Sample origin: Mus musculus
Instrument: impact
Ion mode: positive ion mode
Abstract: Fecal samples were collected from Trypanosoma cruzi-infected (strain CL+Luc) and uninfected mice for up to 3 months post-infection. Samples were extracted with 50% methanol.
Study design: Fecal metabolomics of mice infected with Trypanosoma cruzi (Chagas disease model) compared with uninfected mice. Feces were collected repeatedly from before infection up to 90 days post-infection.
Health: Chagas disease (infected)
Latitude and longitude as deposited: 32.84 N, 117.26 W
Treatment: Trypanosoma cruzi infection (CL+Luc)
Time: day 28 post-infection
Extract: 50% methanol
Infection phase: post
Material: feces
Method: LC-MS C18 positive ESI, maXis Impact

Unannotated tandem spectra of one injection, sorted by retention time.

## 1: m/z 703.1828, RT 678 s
701.480 Th, 100; 679.461 Th, 65; 621.420 Th, 55; 563.378 Th, 48; 525.355 Th, 36
505.336 Th, 48; 496.332 Th, 54; 467.311 Th, 66; 447.295 Th, 63; 438.290 Th, 63
409.270 Th, 52; 389.253 Th, 46; 380.249 Th, 36; 117.097 Th, 40

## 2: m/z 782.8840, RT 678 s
779.865 Th, 56; 779.526 Th, 59; 737.504 Th, 56; 526.346 Th, 48; 468.301 Th, 56
439.281 Th, 50; 438.292 Th, 52; 381.240 Th, 48; 233.179 Th, 49; 175.139 Th, 70
157.128 Th, 48; 117.097 Th, 100; 115.081 Th, 50; 99.087 Th, 66

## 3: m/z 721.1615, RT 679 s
721.162 Th, 100; 679.459 Th, 4; 621.419 Th, 3; 518.346 Th, 3; 489.324 Th, 4
467.311 Th, 4; 460.302 Th, 4; 447.295 Th, 4; 438.290 Th, 4; 433.279 Th, 4
431.281 Th, 4; 409.269 Th, 3; 402.262 Th, 4; 117.097 Th, 4

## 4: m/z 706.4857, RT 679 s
706.486 Th, 100; 679.460 Th, 7; 621.418 Th, 6; 563.377 Th, 6; 525.352 Th, 5
505.336 Th, 7; 496.332 Th, 7; 467.311 Th, 7; 447.294 Th, 8; 438.290 Th, 8
409.269 Th, 7; 389.253 Th, 5; 380.248 Th, 5; 117.097 Th, 4

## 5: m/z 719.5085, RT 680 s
679.459 Th, 82; 665.444 Th, 75; 621.419 Th, 73; 505.336 Th, 81; 489.323 Th, 76
467.310 Th, 69; 460.303 Th, 92; 447.295 Th, 93; 438.290 Th, 75; 433.280 Th, 76
431.282 Th, 83; 409.270 Th, 72; 175.138 Th, 73; 117.097 Th, 100

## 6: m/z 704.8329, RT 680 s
701.814 Th, 59; 679.460 Th, 96; 621.418 Th, 85; 563.376 Th, 74; 525.353 Th, 53
505.335 Th, 82; 496.333 Th, 74; 467.311 Th, 83; 447.295 Th, 100; 438.291 Th, 80
409.270 Th, 77; 389.254 Th, 72; 175.138 Th, 56; 117.097 Th, 64

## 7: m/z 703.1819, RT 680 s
701.479 Th, 54; 679.460 Th, 92; 621.420 Th, 80; 563.378 Th, 79; 525.353 Th, 66
505.337 Th, 78; 496.332 Th, 85; 467.312 Th, 98; 447.295 Th, 97; 438.291 Th, 100
409.270 Th, 90; 389.253 Th, 83; 380.249 Th, 66; 117.097 Th, 57

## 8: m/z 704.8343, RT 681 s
679.461 Th, 96; 621.419 Th, 82; 563.378 Th, 72; 525.352 Th, 54; 505.335 Th, 88
496.332 Th, 65; 467.311 Th, 86; 447.294 Th, 100; 438.291 Th, 85; 409.269 Th, 75
389.253 Th, 71; 380.249 Th, 50; 175.138 Th, 50; 117.097 Th, 56

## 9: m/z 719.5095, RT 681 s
679.460 Th, 76; 665.445 Th, 78; 621.420 Th, 82; 505.336 Th, 81; 489.323 Th, 73
467.311 Th, 90; 460.303 Th, 78; 447.293 Th, 96; 438.291 Th, 80; 433.280 Th, 75
431.282 Th, 84; 409.269 Th, 79; 389.254 Th, 72; 117.097 Th, 100

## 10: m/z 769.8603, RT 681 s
769.860 Th, 100; 721.161 Th, 4; 720.827 Th, 3; 621.423 Th, 4; 504.328 Th, 4
475.308 Th, 4; 467.312 Th, 3; 447.296 Th, 4; 446.287 Th, 4; 438.291 Th, 4
417.266 Th, 4; 409.271 Th, 4; 175.139 Th, 3; 117.097 Th, 5

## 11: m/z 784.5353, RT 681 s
784.536 Th, 100; 737.503 Th, 3; 555.368 Th, 3; 526.343 Th, 4; 505.335 Th, 4
497.323 Th, 4; 468.302 Th, 5; 467.311 Th, 4; 439.282 Th, 4; 438.289 Th, 3
409.271 Th, 4; 175.138 Th, 4; 157.127 Th, 3; 117.098 Th, 4

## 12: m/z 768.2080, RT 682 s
765.524 Th, 56; 765.186 Th, 69; 764.857 Th, 55; 737.505 Th, 54; 721.165 Th, 75
720.829 Th, 61; 621.419 Th, 59; 505.335 Th, 58; 475.306 Th, 57; 467.312 Th, 56
446.288 Th, 56; 438.291 Th, 56; 175.138 Th, 56; 117.097 Th, 100

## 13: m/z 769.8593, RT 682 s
769.860 Th, 100; 737.501 Th, 4; 721.165 Th, 3; 679.462 Th, 3; 562.369 Th, 3
533.351 Th, 4; 504.329 Th, 4; 475.308 Th, 5; 447.293 Th, 4; 446.289 Th, 4
438.290 Th, 4; 417.267 Th, 4; 117.097 Th, 4; 99.087 Th, 4

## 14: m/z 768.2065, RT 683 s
765.190 Th, 73; 737.504 Th, 81; 721.164 Th, 67; 679.461 Th, 66; 563.378 Th, 77
505.335 Th, 72; 475.308 Th, 71; 467.309 Th, 66; 447.294 Th, 69; 446.288 Th, 74
175.138 Th, 100; 157.127 Th, 71; 117.097 Th, 100; 99.087 Th, 66

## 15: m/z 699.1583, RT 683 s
679.460 Th, 85; 621.420 Th, 80; 563.377 Th, 81; 525.352 Th, 49; 505.336 Th, 100
496.332 Th, 69; 467.311 Th, 77; 447.295 Th, 99; 438.291 Th, 79; 409.271 Th, 65
389.254 Th, 70; 380.248 Th, 49; 175.137 Th, 60; 117.097 Th, 77

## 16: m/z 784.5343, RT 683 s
784.536 Th, 100; 737.503 Th, 4; 621.422 Th, 3; 555.364 Th, 4; 526.341 Th, 3
505.334 Th, 4; 497.322 Th, 4; 468.306 Th, 6; 467.311 Th, 3; 447.293 Th, 4
439.283 Th, 4; 438.288 Th, 4; 175.138 Th, 4; 117.097 Th, 4

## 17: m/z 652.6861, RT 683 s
652.687 Th, 100; 649.423 Th, 3; 621.419 Th, 3; 563.374 Th, 3; 534.345 Th, 3
525.348 Th, 6; 497.334 Th, 3; 496.337 Th, 5; 467.815 Th, 3; 460.310 Th, 4
438.289 Th, 5; 175.137 Th, 4; 133.093 Th, 3; 117.097 Th, 3

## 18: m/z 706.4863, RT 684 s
706.487 Th, 100; 679.462 Th, 7; 621.419 Th, 6; 563.378 Th, 5; 525.352 Th, 5
505.336 Th, 6; 496.333 Th, 5; 467.311 Th, 7; 447.295 Th, 7; 438.291 Th, 7
409.270 Th, 6; 389.254 Th, 5; 380.249 Th, 4; 117.097 Th, 4

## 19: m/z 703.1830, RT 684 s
679.461 Th, 95; 621.420 Th, 82; 563.378 Th, 68; 525.353 Th, 65; 505.336 Th, 84
496.332 Th, 84; 467.813 Th, 51; 467.311 Th, 98; 447.295 Th, 90; 438.290 Th, 100
409.270 Th, 84; 389.253 Th, 70; 380.249 Th, 64; 117.097 Th, 57

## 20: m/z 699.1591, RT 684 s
679.463 Th, 75; 621.419 Th, 82; 563.378 Th, 83; 525.352 Th, 47; 505.337 Th, 99
496.332 Th, 63; 467.312 Th, 75; 447.295 Th, 100; 438.291 Th, 71; 409.270 Th, 79
389.253 Th, 72; 380.249 Th, 54; 175.138 Th, 76; 117.097 Th, 97

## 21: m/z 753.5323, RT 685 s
750.849 Th, 59; 750.514 Th, 100; 750.179 Th, 71; 706.819 Th, 60; 706.487 Th, 91
706.149 Th, 66; 679.460 Th, 41; 621.420 Th, 44; 482.317 Th, 51; 467.313 Th, 42
453.297 Th, 46; 447.297 Th, 48; 175.138 Th, 46; 117.097 Th, 59

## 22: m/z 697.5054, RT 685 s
679.462 Th, 60; 621.418 Th, 58; 563.379 Th, 58; 525.354 Th, 51; 505.337 Th, 74
496.333 Th, 71; 467.312 Th, 82; 447.294 Th, 100; 438.292 Th, 77; 409.269 Th, 63
389.254 Th, 71; 380.250 Th, 58; 175.138 Th, 80; 117.097 Th, 74

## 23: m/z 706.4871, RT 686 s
706.487 Th, 100; 679.462 Th, 7; 621.419 Th, 6; 563.379 Th, 5; 525.353 Th, 4
505.337 Th, 5; 496.332 Th, 5; 467.312 Th, 6; 447.295 Th, 6; 438.291 Th, 6
409.271 Th, 5; 389.253 Th, 5; 380.249 Th, 4; 117.097 Th, 3

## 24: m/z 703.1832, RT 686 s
679.462 Th, 98; 621.420 Th, 84; 563.378 Th, 72; 525.353 Th, 63; 505.337 Th, 81
496.333 Th, 79; 467.813 Th, 48; 467.312 Th, 95; 447.295 Th, 97; 438.291 Th, 100
409.270 Th, 88; 389.253 Th, 66; 380.249 Th, 63; 117.097 Th, 60

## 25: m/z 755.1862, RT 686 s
755.186 Th, 100; 706.822 Th, 4; 706.487 Th, 6; 706.151 Th, 6; 540.356 Th, 4
511.337 Th, 5; 482.318 Th, 4; 467.311 Th, 5; 453.296 Th, 5; 447.294 Th, 4
438.291 Th, 4; 424.275 Th, 4; 395.254 Th, 4; 117.097 Th, 5

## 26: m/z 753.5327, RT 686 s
750.514 Th, 55; 737.502 Th, 56; 706.822 Th, 77; 706.487 Th, 100; 706.156 Th, 87
496.334 Th, 62; 482.318 Th, 59; 467.311 Th, 63; 453.298 Th, 58; 447.295 Th, 58
438.293 Th, 67; 424.276 Th, 60; 175.139 Th, 70; 117.097 Th, 77

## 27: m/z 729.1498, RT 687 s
727.479 Th, 4; 727.164 Th, 3; 726.837 Th, 8; 726.502 Th, 15; 726.169 Th, 29
725.833 Th, 43; 725.501 Th, 30; 707.830 Th, 5; 707.492 Th, 16; 707.156 Th, 34
706.822 Th, 73; 706.487 Th, 100; 706.154 Th, 93; 117.097 Th, 3

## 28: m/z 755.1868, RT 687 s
755.188 Th, 100; 706.822 Th, 4; 706.489 Th, 5; 706.155 Th, 4; 679.461 Th, 4
511.339 Th, 4; 496.335 Th, 4; 482.319 Th, 4; 453.296 Th, 4; 447.296 Th, 4
438.293 Th, 4; 424.278 Th, 6; 409.272 Th, 4; 117.097 Th, 4

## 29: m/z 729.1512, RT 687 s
727.487 Th, 4; 727.169 Th, 4; 726.840 Th, 10; 726.502 Th, 21; 726.171 Th, 42
725.836 Th, 57; 725.500 Th, 39; 711.230 Th, 3; 707.828 Th, 6; 707.493 Th, 16
707.157 Th, 36; 706.823 Th, 76; 706.488 Th, 98; 706.154 Th, 100

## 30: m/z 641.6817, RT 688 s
641.683 Th, 100; 639.403 Th, 3; 621.409 Th, 3; 563.370 Th, 4; 525.354 Th, 3
518.350 Th, 4; 476.298 Th, 3; 467.311 Th, 5; 460.311 Th, 4; 447.291 Th, 4
438.291 Th, 5; 409.775 Th, 3; 409.272 Th, 4; 117.096 Th, 3

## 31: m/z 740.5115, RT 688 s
740.512 Th, 100; 737.501 Th, 6; 721.498 Th, 11; 721.163 Th, 15; 720.831 Th, 14
621.421 Th, 5; 505.338 Th, 5; 489.328 Th, 5; 467.314 Th, 6; 460.305 Th, 5
447.296 Th, 5; 438.291 Th, 5; 431.282 Th, 5; 380.249 Th, 5

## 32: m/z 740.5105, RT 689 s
740.511 Th, 100; 737.503 Th, 6; 721.496 Th, 8; 721.162 Th, 10; 720.828 Th, 10
679.464 Th, 5; 547.367 Th, 5; 467.316 Th, 5; 460.303 Th, 5; 447.297 Th, 6
438.292 Th, 6; 431.280 Th, 5; 175.138 Th, 5; 117.097 Th, 6

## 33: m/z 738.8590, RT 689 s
736.505 Th, 46; 736.172 Th, 67; 735.839 Th, 100; 735.505 Th, 97; 721.163 Th, 37
720.827 Th, 33; 679.458 Th, 31; 547.365 Th, 26; 489.324 Th, 25; 460.303 Th, 31
438.293 Th, 28; 433.282 Th, 27; 175.139 Th, 27; 117.098 Th, 36

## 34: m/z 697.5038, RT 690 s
679.463 Th, 58; 621.420 Th, 54; 563.379 Th, 76; 505.337 Th, 78; 496.332 Th, 89
467.311 Th, 93; 447.294 Th, 100; 438.290 Th, 95; 409.271 Th, 96; 389.254 Th, 76
380.250 Th, 71; 233.180 Th, 49; 175.138 Th, 76; 117.097 Th, 97

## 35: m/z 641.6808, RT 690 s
641.681 Th, 100; 592.372 Th, 4; 554.374 Th, 4; 525.349 Th, 4; 505.328 Th, 5
496.334 Th, 6; 489.326 Th, 3; 467.815 Th, 4; 467.312 Th, 6; 447.292 Th, 4
438.289 Th, 4; 409.272 Th, 5; 389.248 Th, 3; 373.236 Th, 3

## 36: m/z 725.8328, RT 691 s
725.834 Th, 100; 722.167 Th, 7; 707.156 Th, 14; 706.821 Th, 30; 706.487 Th, 52
706.151 Th, 43; 679.462 Th, 7; 621.417 Th, 7; 496.332 Th, 8; 467.310 Th, 10
447.294 Th, 8; 438.291 Th, 8; 409.270 Th, 8; 389.254 Th, 7

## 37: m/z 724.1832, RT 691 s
722.492 Th, 8; 722.165 Th, 13; 721.831 Th, 35; 721.497 Th, 68; 721.163 Th, 100
720.829 Th, 71; 706.821 Th, 13; 706.486 Th, 25; 706.152 Th, 26; 679.460 Th, 8
496.334 Th, 6; 467.311 Th, 6; 447.294 Th, 7; 409.271 Th, 7

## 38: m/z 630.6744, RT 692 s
630.674 Th, 100; 583.901 Th, 4; 548.355 Th, 3; 525.849 Th, 4; 525.357 Th, 5
496.333 Th, 4; 489.325 Th, 4; 467.810 Th, 5; 467.309 Th, 4; 438.793 Th, 4
438.286 Th, 6; 389.250 Th, 4; 226.956 Th, 6; 117.097 Th, 5

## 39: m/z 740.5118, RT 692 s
740.512 Th, 100; 737.502 Th, 5; 679.463 Th, 4; 547.365 Th, 4; 518.346 Th, 4
496.335 Th, 4; 489.324 Th, 5; 467.312 Th, 5; 460.306 Th, 5; 447.296 Th, 4
438.292 Th, 5; 431.284 Th, 5; 409.271 Th, 4; 402.263 Th, 4

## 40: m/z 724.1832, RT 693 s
722.168 Th, 13; 721.833 Th, 30; 721.499 Th, 68; 721.164 Th, 100; 720.830 Th, 65
706.826 Th, 14; 706.489 Th, 30; 706.154 Th, 31; 679.465 Th, 15; 505.337 Th, 13
496.334 Th, 14; 467.313 Th, 12; 447.296 Th, 12; 438.292 Th, 14

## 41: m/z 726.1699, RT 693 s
726.171 Th, 100; 707.157 Th, 9; 706.823 Th, 18; 706.489 Th, 38; 706.156 Th, 33
679.463 Th, 11; 525.353 Th, 9; 505.338 Th, 8; 496.335 Th, 10; 467.311 Th, 12
447.297 Th, 11; 438.292 Th, 13; 409.271 Th, 12; 380.250 Th, 8

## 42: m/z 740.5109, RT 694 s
740.511 Th, 100; 737.505 Th, 5; 723.488 Th, 4; 679.463 Th, 4; 525.354 Th, 4
496.333 Th, 4; 489.327 Th, 4; 467.312 Th, 5; 460.304 Th, 5; 447.296 Th, 4
438.291 Th, 5; 431.284 Th, 5; 402.263 Th, 5; 117.097 Th, 5

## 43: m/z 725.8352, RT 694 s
725.835 Th, 100; 706.822 Th, 7; 706.490 Th, 13; 706.152 Th, 11; 679.461 Th, 7
621.422 Th, 5; 525.355 Th, 6; 505.337 Th, 6; 496.333 Th, 7; 467.312 Th, 8
447.295 Th, 8; 438.293 Th, 8; 409.271 Th, 7; 389.254 Th, 6

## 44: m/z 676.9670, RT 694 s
676.971 Th, 100; 675.454 Th, 75; 674.957 Th, 71; 674.699 Th, 51; 656.445 Th, 45
554.375 Th, 49; 540.360 Th, 46; 496.335 Th, 48; 467.313 Th, 43; 447.292 Th, 41
439.285 Th, 50; 175.138 Th, 47; 117.098 Th, 48; 81.039 Th, 43

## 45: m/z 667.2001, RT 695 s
667.200 Th, 100; 663.945 Th, 8; 663.693 Th, 7; 563.373 Th, 6; 554.378 Th, 5
533.352 Th, 7; 526.350 Th, 5; 525.352 Th, 5; 504.327 Th, 8; 482.318 Th, 5
467.313 Th, 5; 446.291 Th, 5; 226.958 Th, 6; 175.139 Th, 5

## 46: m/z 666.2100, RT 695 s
666.208 Th, 100; 663.948 Th, 49; 663.698 Th, 55; 663.445 Th, 53; 583.403 Th, 28
525.355 Th, 25; 489.323 Th, 28; 475.307 Th, 34; 467.312 Th, 33; 453.295 Th, 24
438.293 Th, 30; 417.269 Th, 28; 226.956 Th, 45; 175.138 Th, 30

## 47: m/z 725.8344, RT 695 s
725.835 Th, 100; 706.486 Th, 7; 706.154 Th, 6; 679.461 Th, 7; 621.421 Th, 6
525.354 Th, 6; 505.337 Th, 5; 496.333 Th, 7; 467.312 Th, 8; 447.296 Th, 7
438.291 Th, 9; 409.270 Th, 7; 389.255 Th, 6; 380.249 Th, 6

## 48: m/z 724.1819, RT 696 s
721.497 Th, 64; 721.162 Th, 100; 720.826 Th, 63; 679.462 Th, 68; 621.421 Th, 54
563.379 Th, 49; 525.355 Th, 49; 505.337 Th, 54; 496.332 Th, 61; 467.313 Th, 77
447.294 Th, 64; 438.291 Th, 65; 409.268 Th, 57; 389.254 Th, 47

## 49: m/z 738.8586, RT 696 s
723.488 Th, 83; 679.461 Th, 94; 621.420 Th, 71; 518.345 Th, 74; 489.323 Th, 92
467.312 Th, 87; 460.303 Th, 92; 447.295 Th, 73; 438.291 Th, 100; 433.280 Th, 74
431.282 Th, 92; 402.261 Th, 79; 175.138 Th, 76; 117.097 Th, 79

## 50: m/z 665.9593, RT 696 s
665.959 Th, 100; 663.942 Th, 44; 663.693 Th, 59; 663.447 Th, 40; 583.395 Th, 32
554.374 Th, 37; 496.330 Th, 39; 475.307 Th, 37; 467.313 Th, 50; 447.289 Th, 34
438.288 Th, 34; 409.272 Th, 44; 226.956 Th, 48; 175.138 Th, 33

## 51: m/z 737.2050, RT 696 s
723.488 Th, 62; 679.461 Th, 70; 518.347 Th, 69; 489.325 Th, 94; 467.312 Th, 93
460.305 Th, 100; 447.296 Th, 68; 438.291 Th, 89; 433.280 Th, 63; 431.283 Th, 85
409.269 Th, 73; 402.262 Th, 74; 175.139 Th, 68; 117.097 Th, 78

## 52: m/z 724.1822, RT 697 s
721.163 Th, 74; 679.461 Th, 85; 621.420 Th, 75; 563.379 Th, 75; 525.352 Th, 65
505.336 Th, 79; 496.333 Th, 81; 467.311 Th, 97; 447.295 Th, 100; 438.291 Th, 93
409.270 Th, 81; 389.254 Th, 58; 380.249 Th, 53; 117.097 Th, 63

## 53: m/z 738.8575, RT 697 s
723.487 Th, 77; 679.460 Th, 70; 665.448 Th, 69; 489.325 Th, 91; 467.312 Th, 81
460.305 Th, 82; 447.295 Th, 83; 438.291 Th, 83; 433.280 Th, 72; 431.282 Th, 100
409.270 Th, 69; 402.263 Th, 89; 175.138 Th, 74; 117.097 Th, 88

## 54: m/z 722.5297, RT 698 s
679.461 Th, 74; 621.421 Th, 65; 563.379 Th, 62; 554.374 Th, 52; 525.354 Th, 67
505.337 Th, 67; 496.332 Th, 79; 467.312 Th, 100; 447.294 Th, 85; 438.291 Th, 97
409.271 Th, 84; 389.255 Th, 62; 380.248 Th, 61; 117.097 Th, 51

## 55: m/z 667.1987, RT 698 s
667.199 Th, 100; 621.417 Th, 4; 583.389 Th, 4; 554.375 Th, 6; 533.352 Th, 5
525.354 Th, 5; 505.336 Th, 4; 489.326 Th, 4; 475.316 Th, 4; 467.314 Th, 5
446.284 Th, 4; 226.955 Th, 6; 175.138 Th, 4; 117.097 Th, 4

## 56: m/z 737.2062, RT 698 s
723.486 Th, 62; 679.461 Th, 67; 547.364 Th, 64; 518.345 Th, 81; 489.324 Th, 84
467.311 Th, 81; 460.306 Th, 100; 447.295 Th, 72; 438.290 Th, 83; 431.282 Th, 75
409.270 Th, 72; 402.262 Th, 73; 175.139 Th, 65; 117.097 Th, 63

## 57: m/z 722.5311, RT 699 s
679.459 Th, 84; 621.418 Th, 70; 563.376 Th, 63; 554.373 Th, 49; 525.355 Th, 76
505.335 Th, 65; 496.332 Th, 85; 467.311 Th, 100; 447.294 Th, 88; 438.291 Th, 97
409.269 Th, 91; 389.255 Th, 68; 380.248 Th, 58; 117.097 Th, 54

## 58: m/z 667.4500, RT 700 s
667.450 Th, 100; 621.413 Th, 9; 525.355 Th, 8; 518.346 Th, 6; 496.334 Th, 8
489.321 Th, 7; 467.311 Th, 7; 447.293 Th, 8; 438.792 Th, 6; 438.291 Th, 9
409.269 Th, 7; 389.250 Th, 6; 226.956 Th, 9; 117.098 Th, 9

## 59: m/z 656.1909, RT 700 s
656.191 Th, 100; 653.433 Th, 3; 652.689 Th, 5; 569.369 Th, 3; 554.373 Th, 3
525.354 Th, 3; 511.338 Th, 4; 482.315 Th, 4; 467.306 Th, 4; 453.296 Th, 4
424.273 Th, 3; 409.269 Th, 3; 175.138 Th, 4; 117.097 Th, 3

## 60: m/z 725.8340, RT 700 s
725.834 Th, 100; 679.460 Th, 6; 621.420 Th, 5; 563.378 Th, 4; 525.353 Th, 5
505.336 Th, 5; 496.333 Th, 6; 467.814 Th, 4; 467.312 Th, 7; 447.295 Th, 6
438.290 Th, 6; 409.270 Th, 6; 389.254 Th, 4; 380.248 Th, 4

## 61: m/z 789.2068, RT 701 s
789.208 Th, 100; 740.509 Th, 4; 740.177 Th, 3; 533.351 Th, 4; 504.331 Th, 3
496.334 Th, 3; 475.311 Th, 4; 447.293 Th, 4; 446.288 Th, 4; 417.268 Th, 3
409.270 Th, 3; 186.130 Th, 3; 157.128 Th, 4; 117.098 Th, 4

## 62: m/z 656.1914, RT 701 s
656.191 Th, 100; 599.407 Th, 3; 547.366 Th, 3; 533.357 Th, 4; 525.346 Th, 3
511.839 Th, 3; 496.330 Th, 4; 467.310 Th, 5; 453.298 Th, 3; 431.280 Th, 3
419.266 Th, 3; 409.270 Th, 3; 389.249 Th, 3; 117.097 Th, 3

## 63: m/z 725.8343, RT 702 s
725.835 Th, 100; 679.461 Th, 6; 621.420 Th, 5; 563.377 Th, 4; 554.373 Th, 3
525.354 Th, 5; 505.337 Th, 4; 496.333 Th, 6; 467.312 Th, 7; 447.295 Th, 5
438.291 Th, 7; 409.270 Th, 5; 389.253 Th, 4; 380.250 Th, 4

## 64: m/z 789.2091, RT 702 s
789.209 Th, 100; 740.178 Th, 3; 737.503 Th, 4; 591.392 Th, 3; 533.350 Th, 3
525.353 Th, 3; 505.338 Th, 3; 504.327 Th, 5; 475.310 Th, 4; 467.313 Th, 5
446.291 Th, 4; 417.267 Th, 3; 157.127 Th, 3; 117.096 Th, 4

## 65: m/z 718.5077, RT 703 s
679.462 Th, 77; 621.419 Th, 66; 563.377 Th, 70; 525.353 Th, 56; 505.337 Th, 82
496.332 Th, 66; 467.312 Th, 81; 447.295 Th, 100; 438.292 Th, 76; 409.271 Th, 75
389.253 Th, 73; 380.250 Th, 48; 175.139 Th, 67; 117.097 Th, 73

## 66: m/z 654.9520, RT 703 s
621.414 Th, 82; 598.398 Th, 57; 563.374 Th, 64; 555.367 Th, 58; 554.370 Th, 64
540.362 Th, 58; 525.351 Th, 100; 518.341 Th, 63; 511.336 Th, 81; 496.333 Th, 88
467.310 Th, 83; 460.304 Th, 57; 447.294 Th, 65; 438.291 Th, 57

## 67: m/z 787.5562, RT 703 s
737.503 Th, 74; 679.460 Th, 75; 563.379 Th, 72; 533.350 Th, 78; 504.332 Th, 92
475.308 Th, 65; 467.312 Th, 72; 447.293 Th, 74; 446.289 Th, 76; 438.288 Th, 71
409.269 Th, 67; 388.247 Th, 71; 175.138 Th, 67; 117.097 Th, 100

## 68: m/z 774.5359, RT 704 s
774.536 Th, 100; 737.507 Th, 4; 726.175 Th, 8; 725.837 Th, 10; 725.503 Th, 9
511.340 Th, 5; 496.334 Th, 4; 482.317 Th, 4; 467.315 Th, 4; 453.298 Th, 5
438.291 Th, 5; 424.277 Th, 5; 409.272 Th, 4; 117.098 Th, 5

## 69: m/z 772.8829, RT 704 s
769.860 Th, 41; 769.526 Th, 39; 737.506 Th, 38; 726.169 Th, 73; 725.835 Th, 97
725.500 Th, 100; 511.342 Th, 45; 482.319 Th, 36; 467.317 Th, 40; 453.297 Th, 46
438.292 Th, 36; 424.277 Th, 41; 175.139 Th, 39; 117.098 Th, 42

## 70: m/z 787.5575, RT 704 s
737.503 Th, 60; 621.424 Th, 62; 591.394 Th, 58; 533.354 Th, 67; 504.332 Th, 71
475.310 Th, 95; 467.316 Th, 87; 447.298 Th, 67; 446.288 Th, 99; 438.295 Th, 66
417.266 Th, 100; 175.139 Th, 81; 157.129 Th, 78; 117.098 Th, 78

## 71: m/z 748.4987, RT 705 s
746.516 Th, 3; 746.189 Th, 7; 745.850 Th, 20; 745.519 Th, 41; 745.183 Th, 54
744.848 Th, 32; 744.514 Th, 3; 727.173 Th, 5; 726.842 Th, 15; 726.506 Th, 38
726.172 Th, 75; 726.064 Th, 2; 725.837 Th, 100; 725.502 Th, 98

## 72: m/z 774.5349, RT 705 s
774.536 Th, 100; 726.168 Th, 6; 725.838 Th, 9; 725.505 Th, 7; 540.361 Th, 4
511.343 Th, 4; 496.337 Th, 5; 482.320 Th, 5; 467.312 Th, 5; 453.297 Th, 5
438.293 Th, 5; 424.276 Th, 4; 409.273 Th, 3; 117.098 Th, 4

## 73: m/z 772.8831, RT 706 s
726.171 Th, 57; 725.839 Th, 100; 725.504 Th, 88; 540.360 Th, 40; 511.340 Th, 45
496.332 Th, 42; 482.317 Th, 43; 467.312 Th, 41; 453.299 Th, 44; 438.293 Th, 38
424.277 Th, 40; 409.273 Th, 42; 175.139 Th, 40; 117.097 Th, 39

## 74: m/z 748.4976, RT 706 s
746.521 Th, 5; 746.187 Th, 9; 745.853 Th, 27; 745.517 Th, 52; 745.183 Th, 68
744.848 Th, 47; 744.507 Th, 2; 727.175 Th, 4; 726.840 Th, 15; 726.505 Th, 32
726.173 Th, 68; 725.836 Th, 100; 725.502 Th, 89; 703.723 Th, 2

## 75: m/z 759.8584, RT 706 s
759.859 Th, 100; 741.181 Th, 6; 740.849 Th, 10; 740.510 Th, 18; 740.178 Th, 17
679.462 Th, 5; 621.423 Th, 4; 467.315 Th, 4; 438.293 Th, 6; 431.281 Th, 4
409.271 Th, 5; 402.264 Th, 4; 186.129 Th, 4; 117.097 Th, 5

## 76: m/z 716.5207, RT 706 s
714.983 Th, 77; 714.730 Th, 100; 714.480 Th, 66; 563.381 Th, 26; 525.355 Th, 26
505.339 Th, 28; 496.334 Th, 36; 467.313 Th, 34; 447.297 Th, 37; 438.293 Th, 39
409.271 Th, 34; 389.255 Th, 31; 380.251 Th, 26; 117.098 Th, 40

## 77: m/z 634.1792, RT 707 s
634.180 Th, 100; 632.430 Th, 4; 631.408 Th, 9; 630.672 Th, 3; 598.393 Th, 3
554.373 Th, 3; 518.348 Th, 4; 496.341 Th, 4; 438.290 Th, 4; 388.244 Th, 4
226.957 Th, 21; 158.970 Th, 14; 117.096 Th, 4; 99.089 Th, 4

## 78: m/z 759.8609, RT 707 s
759.859 Th, 100; 740.846 Th, 6; 740.510 Th, 11; 740.180 Th, 9; 496.335 Th, 5
489.325 Th, 4; 467.312 Th, 6; 460.308 Th, 5; 447.296 Th, 4; 438.291 Th, 5
431.285 Th, 5; 409.269 Th, 5; 175.139 Th, 4; 117.097 Th, 5

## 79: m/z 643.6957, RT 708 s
641.924 Th, 45; 641.421 Th, 89; 640.915 Th, 100; 640.416 Th, 88; 583.393 Th, 40
554.373 Th, 45; 540.362 Th, 37; 525.357 Th, 39; 512.327 Th, 39; 496.335 Th, 42
467.314 Th, 44; 438.295 Th, 36; 431.284 Th, 43; 380.252 Th, 37

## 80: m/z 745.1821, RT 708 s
745.183 Th, 100; 741.851 Th, 8; 741.514 Th, 19; 737.502 Th, 9; 726.837 Th, 8
726.504 Th, 25; 726.170 Th, 51; 725.836 Th, 83; 725.501 Th, 82; 496.333 Th, 8
467.311 Th, 10; 447.295 Th, 10; 438.291 Th, 12; 409.271 Th, 8

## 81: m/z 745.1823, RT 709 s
745.183 Th, 100; 741.515 Th, 11; 726.840 Th, 7; 726.505 Th, 16; 726.173 Th, 34
725.837 Th, 59; 725.502 Th, 60; 525.354 Th, 6; 505.338 Th, 6; 496.339 Th, 6
467.313 Th, 7; 447.296 Th, 6; 438.292 Th, 9; 409.271 Th, 7

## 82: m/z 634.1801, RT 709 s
634.181 Th, 100; 632.406 Th, 4; 631.407 Th, 6; 577.894 Th, 3; 525.355 Th, 4
496.329 Th, 3; 490.310 Th, 3; 489.325 Th, 2; 467.314 Th, 2; 424.270 Th, 2
395.250 Th, 3; 380.250 Th, 3; 226.957 Th, 14; 158.970 Th, 9

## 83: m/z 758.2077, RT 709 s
755.518 Th, 85; 755.187 Th, 100; 754.852 Th, 84; 737.507 Th, 48; 679.462 Th, 51
496.332 Th, 59; 460.306 Th, 55; 438.292 Th, 59; 433.278 Th, 48; 431.283 Th, 48
409.273 Th, 47; 402.263 Th, 49; 175.138 Th, 44; 117.097 Th, 56

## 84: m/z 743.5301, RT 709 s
741.515 Th, 16; 741.180 Th, 33; 740.847 Th, 69; 740.512 Th, 100; 740.178 Th, 67
737.508 Th, 6; 726.172 Th, 17; 725.835 Th, 29; 725.503 Th, 33; 496.335 Th, 6
467.316 Th, 7; 447.298 Th, 7; 438.294 Th, 8; 409.271 Th, 6

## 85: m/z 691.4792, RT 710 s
691.474 Th, 49; 689.719 Th, 36; 689.453 Th, 99; 689.212 Th, 100; 688.964 Th, 63
679.459 Th, 35; 670.966 Th, 33; 612.420 Th, 30; 525.350 Th, 32; 447.296 Th, 36
438.293 Th, 32; 389.246 Th, 31; 175.139 Th, 43; 117.097 Th, 47

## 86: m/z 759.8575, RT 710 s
759.858 Th, 100; 737.503 Th, 4; 547.364 Th, 4; 525.356 Th, 4; 496.333 Th, 5
489.322 Th, 5; 467.314 Th, 5; 460.304 Th, 5; 447.296 Th, 4; 438.291 Th, 5
431.284 Th, 6; 409.271 Th, 5; 402.264 Th, 5; 117.098 Th, 5

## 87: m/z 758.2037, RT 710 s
755.187 Th, 67; 737.504 Th, 70; 723.488 Th, 56; 679.460 Th, 55; 563.381 Th, 59
547.363 Th, 58; 489.324 Th, 80; 467.311 Th, 63; 460.303 Th, 61; 438.292 Th, 59
431.285 Th, 69; 409.269 Th, 61; 175.138 Th, 72; 117.097 Th, 100

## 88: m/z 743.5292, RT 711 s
741.510 Th, 14; 741.178 Th, 32; 740.846 Th, 67; 740.511 Th, 100; 740.176 Th, 73
737.506 Th, 13; 726.171 Th, 18; 725.835 Th, 37; 725.500 Th, 39; 496.334 Th, 11
467.312 Th, 13; 438.292 Th, 16; 409.270 Th, 12; 389.254 Th, 11

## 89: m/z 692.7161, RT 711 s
692.716 Th, 100; 689.454 Th, 9; 689.215 Th, 5; 681.449 Th, 4; 613.404 Th, 5
612.415 Th, 4; 512.329 Th, 4; 497.327 Th, 4; 482.318 Th, 4; 475.315 Th, 5
467.306 Th, 5; 447.283 Th, 6; 380.248 Th, 4; 175.139 Th, 4

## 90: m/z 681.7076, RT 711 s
681.710 Th, 100; 679.455 Th, 5; 678.956 Th, 7; 678.702 Th, 6; 678.454 Th, 14
678.205 Th, 13; 667.445 Th, 5; 606.402 Th, 4; 555.367 Th, 4; 504.330 Th, 4
468.307 Th, 5; 417.266 Th, 4; 388.246 Th, 4; 133.093 Th, 5

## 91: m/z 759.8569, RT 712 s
759.858 Th, 100; 723.487 Th, 3; 518.348 Th, 4; 505.336 Th, 3; 496.333 Th, 4
489.324 Th, 5; 467.316 Th, 4; 460.304 Th, 4; 447.294 Th, 4; 438.291 Th, 5
431.282 Th, 4; 409.272 Th, 4; 402.264 Th, 3; 380.250 Th, 3
